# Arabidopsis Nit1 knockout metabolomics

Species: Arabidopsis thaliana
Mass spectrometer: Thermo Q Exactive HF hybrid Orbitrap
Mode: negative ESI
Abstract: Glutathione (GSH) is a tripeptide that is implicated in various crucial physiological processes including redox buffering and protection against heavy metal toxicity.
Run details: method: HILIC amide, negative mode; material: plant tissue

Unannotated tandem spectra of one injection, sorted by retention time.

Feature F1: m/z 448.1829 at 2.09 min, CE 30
data <- data.frame(mz = c(61.9870),
  ab = c(100))

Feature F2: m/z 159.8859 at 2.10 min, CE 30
data <- data.frame(mz = c(61.9870, 113.8929, 113.9251, 159.8859),
  ab = c(100, 2, 12, 52))

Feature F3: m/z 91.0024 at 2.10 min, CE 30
data <- data.frame(mz = c(53.3939, 71.3017, 86.4500),
  ab = c(89, 84, 100))

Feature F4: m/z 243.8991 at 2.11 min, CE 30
data <- data.frame(mz = c(61.9870, 103.9191, 151.9129, 197.9059, 215.9200, 243.8993),
  ab = c(100, 2, 3, 42, 2, 39))

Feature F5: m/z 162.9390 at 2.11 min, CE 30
data <- data.frame(mz = c(61.9870, 116.9198),
  ab = c(100, 14))

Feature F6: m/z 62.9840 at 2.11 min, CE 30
data <- data.frame(mz = c(62.9841, 62.9910),
  ab = c(100, 32))

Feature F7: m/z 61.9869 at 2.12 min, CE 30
data <- data.frame(mz = c(61.9870),
  ab = c(100))

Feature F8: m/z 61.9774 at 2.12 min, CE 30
data <- data.frame(mz = c(61.9870),
  ab = c(100))

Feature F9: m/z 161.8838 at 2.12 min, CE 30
data <- data.frame(mz = c(61.9870, 115.9195, 161.8837),
  ab = c(28, 100, 14))

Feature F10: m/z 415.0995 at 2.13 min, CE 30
data <- data.frame(mz = c(61.9870),
  ab = c(100))

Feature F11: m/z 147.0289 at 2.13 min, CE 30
data <- data.frame(mz = c(61.9870, 87.0076),
  ab = c(100, 7))

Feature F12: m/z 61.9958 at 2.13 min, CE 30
data <- data.frame(mz = c(61.9870),
  ab = c(100))

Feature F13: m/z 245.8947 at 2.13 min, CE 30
data <- data.frame(mz = c(61.9870, 199.9013, 245.8948),
  ab = c(100, 39, 41))

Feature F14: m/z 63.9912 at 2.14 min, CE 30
data <- data.frame(mz = c(63.9913),
  ab = c(100))

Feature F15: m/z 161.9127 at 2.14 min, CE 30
data <- data.frame(mz = c(61.9870, 115.9196, 161.9128),
  ab = c(24, 100, 24))

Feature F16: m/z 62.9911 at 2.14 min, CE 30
data <- data.frame(mz = c(62.9841, 62.9909),
  ab = c(100, 30))

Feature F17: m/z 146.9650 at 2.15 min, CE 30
data <- data.frame(mz = c(61.9870, 87.0076),
  ab = c(100, 9))

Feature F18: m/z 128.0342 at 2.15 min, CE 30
data <- data.frame(mz = c(66.8841, 79.0595, 82.0285, 128.0342),
  ab = c(2, 2, 2, 100))

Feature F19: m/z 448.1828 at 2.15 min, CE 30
data <- data.frame(mz = c(61.9870),
  ab = c(100))

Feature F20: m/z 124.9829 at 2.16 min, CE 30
data <- data.frame(mz = c(61.9871, 75.7862, 80.2725, 91.3741, 93.3232),
  ab = c(100, 75, 77, 76, 87))

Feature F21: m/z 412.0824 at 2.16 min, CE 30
data <- data.frame(mz = c(61.9870),
  ab = c(100))

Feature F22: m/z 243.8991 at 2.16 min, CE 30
data <- data.frame(mz = c(61.9870, 103.9190, 151.9134, 197.9059, 215.9198, 243.8994),
  ab = c(100, 2, 3, 44, 3, 41))

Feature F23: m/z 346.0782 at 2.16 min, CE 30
data <- data.frame(mz = c(61.9870),
  ab = c(100))

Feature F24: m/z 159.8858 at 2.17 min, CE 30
data <- data.frame(mz = c(61.9870, 113.9251, 159.8859),
  ab = c(100, 20, 50))

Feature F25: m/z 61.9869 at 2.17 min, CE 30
data <- data.frame(mz = c(61.9870),
  ab = c(100))

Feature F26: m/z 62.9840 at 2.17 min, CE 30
data <- data.frame(mz = c(62.9841, 62.9910),
  ab = c(100, 30))

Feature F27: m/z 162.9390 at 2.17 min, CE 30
data <- data.frame(mz = c(61.9870, 116.9197),
  ab = c(100, 15))

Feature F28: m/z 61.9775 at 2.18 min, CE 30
data <- data.frame(mz = c(61.9870),
  ab = c(100))

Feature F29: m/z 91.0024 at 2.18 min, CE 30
data <- data.frame(mz = c(58.6761, 78.7973, 88.6402),
  ab = c(80, 100, 95))

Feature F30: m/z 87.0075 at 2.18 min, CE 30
data <- data.frame(mz = c(55.3174, 59.0124, 72.9918, 87.0075),
  ab = c(3, 6, 14, 100))
